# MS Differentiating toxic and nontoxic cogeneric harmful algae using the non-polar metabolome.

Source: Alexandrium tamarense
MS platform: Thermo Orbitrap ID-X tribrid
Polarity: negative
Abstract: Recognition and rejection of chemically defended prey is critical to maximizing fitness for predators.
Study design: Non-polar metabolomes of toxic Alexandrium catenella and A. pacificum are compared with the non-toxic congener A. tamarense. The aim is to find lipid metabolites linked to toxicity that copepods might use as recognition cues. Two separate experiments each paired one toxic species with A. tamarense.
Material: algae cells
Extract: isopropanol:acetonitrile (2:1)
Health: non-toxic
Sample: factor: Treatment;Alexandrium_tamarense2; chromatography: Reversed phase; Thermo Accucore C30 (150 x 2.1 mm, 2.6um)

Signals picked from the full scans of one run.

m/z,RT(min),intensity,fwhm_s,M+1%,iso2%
1409.894,6.76,4.6e5,4,83,44
1003.713,6.76,3.9e5,3,71,-
720.371,6.76,3.7e5,3,35,-
903.636,6.76,2.4e5,3,70,-
1129.761,6.76,1.8e5,3,56,-
1119.779,6.76,1.4e5,4,86,-
1245.825,6.76,1.3e5,3,77,-
861.683,6.77,5.4e5,3,55,17
1101.762,6.78,2.2e5,2,55,-
785.575,6.78,2.0e5,4,44,-
1079.741,6.78,1.6e5,3,-,-
1071.821,6.78,1.5e5,4,98,-
527.448,6.78,1.2e5,3,-,-
1145.795,6.78,1.2e5,2,-,-
1544.386,6.79,3.0e5,3,118,103
1543.386,6.79,1.9e5,3,-,-
1281.832,6.80,5.9e5,4,69,34
905.640,6.80,2.9e5,4,48,-
1033.723,6.80,2.7e5,4,60,-
1309.863,6.80,2.2e5,4,74,35
1193.750,6.82,4.1e5,4,97,30
944.741,6.82,2.1e5,3,59,-
955.740,6.83,3.6e5,4,61,20
805.766,6.83,1.6e5,5,61,-
1001.709,6.83,1.4e5,4,-,-
819.782,6.83,1.3e5,4,49,-
1133.752,6.83,1.3e5,3,-,-
577.556,6.83,1.2e5,4,48,-
621.619,6.83,1.2e5,7,-,-
593.587,6.83,1.1e5,11,-,-
684.547,6.84,6.9e5,3,-,-
1005.756,6.84,6.5e5,4,64,28
827.677,6.84,6.4e5,4,63,-
977.709,6.84,2.2e5,6,64,-
787.755,6.84,2.0e5,7,57,-
991.747,6.84,2.0e5,3,73,-
158.975,6.84,1.8e5,6,-,-
173.436,6.84,1.4e5,3,-,-
565.047,6.84,1.2e5,8,-,-
738.626,6.84,1.2e5,5,70,-
